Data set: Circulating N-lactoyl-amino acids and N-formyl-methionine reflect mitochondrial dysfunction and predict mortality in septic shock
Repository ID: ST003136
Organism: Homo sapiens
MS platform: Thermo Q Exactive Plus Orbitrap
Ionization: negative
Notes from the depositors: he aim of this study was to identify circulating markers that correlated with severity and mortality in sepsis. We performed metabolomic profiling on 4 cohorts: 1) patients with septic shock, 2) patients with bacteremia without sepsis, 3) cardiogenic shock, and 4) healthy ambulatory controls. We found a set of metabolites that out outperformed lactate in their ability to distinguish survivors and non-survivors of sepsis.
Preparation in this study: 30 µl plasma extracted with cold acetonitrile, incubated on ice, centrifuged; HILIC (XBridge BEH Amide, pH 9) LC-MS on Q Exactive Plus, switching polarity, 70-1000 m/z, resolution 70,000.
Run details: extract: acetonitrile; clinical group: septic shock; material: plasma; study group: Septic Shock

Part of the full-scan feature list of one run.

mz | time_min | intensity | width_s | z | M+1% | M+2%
131.035 | 5.70 | 9.0e5 | 9 | - | - | -
217.109 | 5.70 | 7.2e5 | 5 | - | - | -
189.077 | 5.70 | 5.5e5 | 3 | - | - | -
117.019 | 5.70 | 4.3e5 | 7 | - | - | -
94.981 | 5.70 | 3.8e5 | 6 | - | - | -
105.019 | 5.70 | 2.8e5 | 8 | - | - | -
253.093 | 5.70 | 2.5e5 | 5 | - | - | -
103.004 | 5.70 | 2.0e5 | 7 | - | - | -
117.056 | 5.70 | 1.0e5 | 8 | - | - | -
157.123 | 5.70 | 8.3e4 | 7 | - | - | -
264.095 | 5.72 | 1.4e6 | 6 | - | - | -
336.971 | 5.72 | 1.1e6 | 5 | - | - | -
179.038 | 5.72 | 1.0e6 | 5 | - | - | -
196.983 | 5.72 | 9.7e5 | 5 | - | - | -
254.982 | 5.72 | 4.7e5 | 3 | - | - | -
173.009 | 5.72 | 2.9e5 | 7 | - | - | -
173.053 | 5.74 | 1.4e6 | 7 | - | - | -
209.054 | 5.74 | 1.2e6 | 5 | - | - | -
442.993 | 5.74 | 8.2e5 | 5 | - | - | -
524.996 | 5.74 | 5.8e5 | 5 | - | - | -
345.100 | 5.74 | 4.2e5 | 6 | - | - | -
367.106 | 5.74 | 3.8e5 | 8 | - | - | -
311.098 | 5.74 | 3.7e5 | 5 | - | - | -
582.981 | 5.74 | 3.6e5 | 5 | - | - | -
255.056 | 5.74 | 3.5e5 | 6 | - | - | -
240.038 | 5.76 | 1.7e6 | 6 | - | - | -
566.043 | 5.76 | 1.3e6 | 5 | - | - | -
568.050 | 5.76 | 1.2e6 | 5 | - | - | -
731.013 | 5.76 | 1.1e6 | 8 | - | - | -
209.004 | 5.76 | 1.0e6 | 33 | - | - | -
141.005 | 5.76 | 9.5e5 | 14 | - | - | -
141.029 | 5.76 | 8.3e5 | 22 | - | - | -
648.046 | 5.76 | 7.6e5 | 5 | - | - | -
127.997 | 5.76 | 7.5e5 | 33 | - | - | -
650.053 | 5.76 | 7.2e5 | 5 | - | - | -
141.043 | 5.76 | 6.8e5 | 7 | - | - | -
282.057 | 5.76 | 5.4e5 | 6 | - | - | -
590.968 | 5.76 | 5.2e5 | 5 | - | - | -
672.971 | 5.76 | 4.8e5 | 8 | - | - | -
70.339 | 5.76 | 4.7e5 | 6 | - | - | -
364.060 | 5.76 | 4.7e5 | 6 | - | - | -
157.050 | 5.76 | 3.9e5 | 5 | - | - | -
508.964 | 5.76 | 3.9e5 | 5 | - | - | -
171.028 | 5.76 | 3.2e5 | 33 | - | - | -
278.024 | 5.76 | 2.6e5 | 8 | - | - | -
170.044 | 5.78 | 1.4e6 | 6 | - | - | -
730.050 | 5.78 | 5.3e5 | 5 | - | - | -
732.056 | 5.78 | 3.1e5 | 7 | - | - | -
701.023 | 5.78 | 2.7e5 | 30 | - | - | -
857.851 | 5.78 | 2.6e5 | 6 | - | - | -
554.041 | 5.78 | 2.1e5 | 10 | - | - | -
141.026 | 5.80 | 1.4e6 | 33 | - | - | -
187.061 | 5.80 | 2.0e5 | 12 | - | - | -
167.032 | 5.82 | 1.7e6 | 6 | - | - | -
140.998 | 5.82 | 1.5e6 | 17 | - | - | -
249.036 | 5.82 | 1.2e6 | 3 | - | - | -
82.003 | 5.82 | 1.2e6 | 26 | - | - | -
891.025 | 5.82 | 4.8e5 | 6 | - | - | -
308.099 | 5.82 | 4.5e5 | 9 | - | - | -
118.969 | 5.82 | 3.1e5 | 10 | - | - | -
469.002 | 5.82 | 2.7e5 | 11 | - | - | -
986.012 | 5.82 | 2.6e5 | 10 | - | - | -
305.206 | 5.82 | 2.4e5 | 9 | - | - | -
645.016 | 5.82 | 2.2e5 | 7 | - | - | -
739.502 | 5.82 | 2.2e5 | 14 | - | - | -
265.017 | 5.82 | 1.9e5 | 8 | - | - | -
636.043 | 5.82 | 1.9e5 | 14 | - | - | -
768.522 | 5.82 | 1.7e5 | 14 | - | - | -
223.029 | 5.84 | 8.1e5 | 32 | - | - | -
393.003 | 5.84 | 7.5e5 | 5 | - | - | -
70.340 | 5.84 | 7.4e5 | 9 | - | - | -
657.498 | 5.84 | 4.8e5 | 16 | - | - | -
768.020 | 5.84 | 4.5e5 | 6 | - | - | -
79.451 | 5.84 | 3.6e5 | 13 | - | - | -
277.054 | 5.84 | 3.4e5 | 11 | - | - | -
189.077 | 5.84 | 3.4e5 | 7 | - | - | -
809.022 | 5.84 | 3.3e5 | 16 | - | - | -
799.046 | 5.84 | 2.3e5 | 6 | - | - | -
944.005 | 5.84 | 2.1e5 | 13 | - | - | -
217.033 | 5.84 | 2.1e5 | 20 | - | - | -
73.002 | 5.84 | 2.0e5 | 11 | - | - | -
70.451 | 5.84 | 1.4e5 | 11 | - | - | -
311.000 | 5.86 | 1.3e6 | 5 | - | - | -
228.996 | 5.86 | 1.2e6 | 6 | - | - | -
565.136 | 5.86 | 1.2e6 | 6 | - | - | -
505.115 | 5.86 | 1.2e6 | 5 | - | - | -
141.036 | 5.86 | 1.2e6 | 10 | - | - | -
140.999 | 5.86 | 1.1e6 | 28 | - | - | -
384.115 | 5.86 | 8.1e5 | 5 | - | - | -
141.934 | 5.86 | 7.1e5 | 31 | - | - | -
157.012 | 5.86 | 6.9e5 | 8 | - | - | -
116.972 | 5.86 | 5.9e5 | 33 | - | - | -
411.991 | 5.86 | 5.8e5 | 11 | - | - | -
475.006 | 5.86 | 5.7e5 | 5 | - | - | -
207.015 | 5.86 | 4.9e5 | 6 | - | - | -
587.118 | 5.86 | 4.6e5 | 5 | - | - | -
557.009 | 5.86 | 4.1e5 | 5 | - | - | -
96.759 | 5.86 | 3.3e5 | 31 | - | - | -
686.018 | 5.86 | 3.1e5 | 8 | - | - | -
374.014 | 5.86 | 2.9e5 | 6 | - | - | -
124.006 | 5.86 | 2.1e5 | 15 | - | - | -
263.005 | 5.86 | 2.1e5 | 16 | - | - | -
305.083 | 5.86 | 2.1e5 | 13 | - | - | -
628.477 | 5.86 | 2.1e5 | 7 | - | - | -
920.548 | 5.86 | 1.6e5 | 11 | - | - | -
302.138 | 5.86 | 1.6e5 | 14 | - | - | -
82.114 | 5.86 | 1.4e5 | 13 | - | - | -
141.006 | 5.87 | 9.2e5 | 29 | - | - | -
127.051 | 5.87 | 9.0e5 | 5 | - | - | -
117.019 | 5.87 | 7.5e5 | 5 | - | - | -
304.845 | 5.87 | 3.6e5 | 17 | - | - | -
222.908 | 5.87 | 3.6e5 | 31 | - | - | -
386.771 | 5.87 | 2.2e5 | 10 | - | - | -
199.023 | 5.87 | 2.1e5 | 5 | - | - | -
141.028 | 5.89 | 1.3e6 | 16 | - | - | -
305.038 | 5.89 | 9.5e5 | 30 | - | - | -
97.027 | 5.89 | 3.5e5 | 9 | - | - | -
128.005 | 5.89 | 3.0e5 | 14 | - | - | -
413.053 | 5.91 | 1.6e6 | 5 | - | - | -
313.113 | 5.91 | 1.5e6 | 5 | - | - | -
719.083 | 5.91 | 1.5e6 | 5 | - | - | -
331.050 | 5.91 | 1.5e6 | 5 | - | - | -
210.050 | 5.91 | 1.2e6 | 5 | - | - | -
495.056 | 5.91 | 9.6e5 | 5 | - | - | -
801.086 | 5.91 | 9.5e5 | 5 | - | - | -
577.060 | 5.91 | 7.8e5 | 5 | - | - | -
537.017 | 5.91 | 5.0e5 | 30 | - | - | -
743.046 | 5.91 | 4.7e5 | 5 | - | - | -
883.089 | 5.91 | 3.4e5 | 5 | - | - | -
140.009 | 5.91 | 2.6e5 | 9 | - | - | -
280.979 | 5.91 | 2.4e5 | 14 | - | - | -
698.025 | 5.91 | 1.7e5 | 9 | - | - | -
71.167 | 5.91 | 9.3e4 | 10 | - | - | -
141.033 | 5.93 | 6.8e5 | 14 | - | - | -
318.069 | 5.93 | 5.9e5 | 7 | - | - | -
592.028 | 5.93 | 3.0e5 | 11 | - | - | -
292.011 | 5.93 | 2.1e5 | 21 | - | - | -
141.040 | 5.95 | 7.8e5 | 5 | - | - | -
140.108 | 5.95 | 6.9e5 | 32 | - | - | -
340.051 | 5.95 | 3.7e5 | 6 | - | - | -
258.047 | 5.95 | 3.5e5 | 9 | - | - | -
400.072 | 5.95 | 2.3e5 | 10 | - | - | -
962.050 | 5.95 | 2.3e5 | 8 | - | - | -
141.037 | 5.97 | 1.0e6 | 8 | - | - | -
268.042 | 5.97 | 7.9e5 | 6 | - | - | -
517.061 | 5.97 | 6.8e5 | 6 | - | - | -
140.992 | 5.97 | 6.1e5 | 9 | - | - | -
262.104 | 5.97 | 4.3e5 | 6 | - | - | -
599.065 | 5.97 | 4.2e5 | 6 | - | - | -
681.067 | 5.97 | 3.3e5 | 5 | - | - | -
328.000 | 5.97 | 2.2e5 | 22 | - | - | -
482.075 | 5.97 | 1.6e5 | 7 | - | - | -
126.017 | 5.97 | 1.4e5 | 6 | - | - | -
271.052 | 5.99 | 1.6e6 | 7 | - | - | -
435.058 | 5.99 | 1.4e6 | 6 | - | - | -
353.055 | 5.99 | 1.4e6 | 7 | - | - | -
147.030 | 5.99 | 6.9e5 | 6 | - | - | -
432.048 | 5.99 | 6.7e5 | 6 | - | - | -
350.045 | 5.99 | 6.4e5 | 8 | - | - | -
211.030 | 5.99 | 4.8e5 | 5 | - | - | -
239.077 | 5.99 | 4.6e5 | 6 | - | - | -
514.051 | 5.99 | 3.7e5 | 6 | - | - | -
97.027 | 5.99 | 3.6e5 | 14 | - | - | -
832.983 | 5.99 | 3.2e5 | 16 | - | - | -
251.015 | 5.99 | 3.1e5 | 3 | - | - | -
344.108 | 5.99 | 2.9e5 | 8 | - | - | -
188.045 | 5.99 | 2.7e5 | 8 | - | - | -
99.008 | 5.99 | 1.8e5 | 7 | - | - | -
131.046 | 6.01 | 1.6e6 | 7 | - | - | -
295.052 | 6.01 | 5.1e5 | 11 | - | - | -
377.055 | 6.01 | 4.7e5 | 7 | - | - | -
459.059 | 6.01 | 2.5e5 | 5 | - | - | -
114.020 | 6.01 | 1.8e5 | 9 | - | - | -
422.054 | 6.01 | 1.5e5 | 7 | - | - | -
141.072 | 6.03 | 1.6e6 | 7 | - | - | -
113.036 | 6.03 | 2.6e5 | 5 | - | - | -
174.037 | 6.03 | 1.8e5 | 23 | - | - | -
241.093 | 6.05 | 2.1e5 | 6 | - | - | -
95.025 | 6.05 | 1.4e5 | 9 | - | - | -
101.011 | 6.05 | 1.1e5 | 8 | - | - | -
357.042 | 6.07 | 1.5e6 | 6 | - | - | -
237.049 | 6.07 | 1.3e6 | 5 | - | - | -
319.052 | 6.07 | 6.3e5 | 5 | - | - | -
439.045 | 6.07 | 6.2e5 | 6 | - | - | -
113.024 | 6.07 | 4.6e5 | 7 | - | - | -
521.047 | 6.07 | 4.4e5 | 5 | - | - | -
85.030 | 6.07 | 1.9e5 | 10 | - | - | -
119.017 | 6.08 | 1.0e6 | 11 | - | - | -
332.084 | 6.08 | 4.4e5 | 7 | - | - | -
142.026 | 6.08 | 2.5e5 | 6 | - | - | -
126.006 | 6.08 | 2.4e5 | 33 | - | - | -
105.038 | 6.08 | 1.7e5 | 13 | - | - | -
94.981 | 6.08 | 1.6e5 | 10 | - | - | -
250.081 | 6.10 | 1.7e6 | 7 | - | - | -
131.083 | 6.10 | 1.5e6 | 6 | - | - | -
250.031 | 6.10 | 1.4e6 | 5 | - | - | -
168.028 | 6.10 | 9.4e5 | 6 | - | - | -
338.095 | 6.10 | 8.5e5 | 6 | - | - | -
228.049 | 6.10 | 7.4e5 | 5 | - | - | -
332.034 | 6.10 | 6.5e5 | 5 | - | - | -
